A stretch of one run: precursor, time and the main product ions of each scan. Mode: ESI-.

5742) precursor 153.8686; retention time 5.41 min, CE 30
≤ 5 %: m/z 82.0296
> 50 %: m/z 153.8686

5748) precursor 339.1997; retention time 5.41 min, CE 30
≤ 5 %: m/z 71.0145 75.0095 146.9386 200.8514 210.8203 235.0823 238.8357 265.8747 293.2027 304.7564
5–20 %: m/z 199.8510 275.1501
20–50 %: m/z 293.1609
> 50 %: m/z 339.1997

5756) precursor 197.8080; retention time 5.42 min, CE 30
20–50 %: m/z 160.8421
> 50 %: m/z 162.8391 197.8080

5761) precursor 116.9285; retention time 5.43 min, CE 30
≤ 5 %: m/z 73.0294 99.9258
> 50 %: m/z 116.9285

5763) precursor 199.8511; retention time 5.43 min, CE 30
5–20 %: m/z 99.9258
> 50 %: m/z 162.8392 164.8362 199.8510

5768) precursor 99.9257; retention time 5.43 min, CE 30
≤ 5 %: m/z 73.0295 83.9314
> 50 %: m/z 99.9258

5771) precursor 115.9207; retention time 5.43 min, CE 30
5–20 %: m/z 99.9258
> 50 %: m/z 115.9207

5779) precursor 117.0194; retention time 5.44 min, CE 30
> 50 %: m/z 99.9258

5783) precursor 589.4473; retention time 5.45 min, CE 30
≤ 5 %: m/z 78.9590 78.9861 80.9652 96.9600 226.9404 256.2374
5–20 %: m/z 347.2260
20–50 %: m/z 241.2174 333.2103
> 50 %: m/z 255.2329

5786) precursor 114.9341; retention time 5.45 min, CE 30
≤ 5 %: m/z 97.9313 99.9258
> 50 %: m/z 114.9340

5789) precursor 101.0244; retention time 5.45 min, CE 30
≤ 5 %: m/z 99.9258
> 50 %: m/z 100.9335

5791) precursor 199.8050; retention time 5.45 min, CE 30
≤ 5 %: m/z 99.9258
20–50 %: m/z 164.8361
> 50 %: m/z 162.8391 199.8050

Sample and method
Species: Lacticaseibacillus casei
Instrument: Thermo Orbitrap Exploris 120
Material: bacterial cells
Method: negative ion mode, reversed phase
Treatment: hydrogen peroxide oxidative stress
Genotype: wild type
Dose: 1.5 mM
Time: 2 hours
Medium: MRS
Title: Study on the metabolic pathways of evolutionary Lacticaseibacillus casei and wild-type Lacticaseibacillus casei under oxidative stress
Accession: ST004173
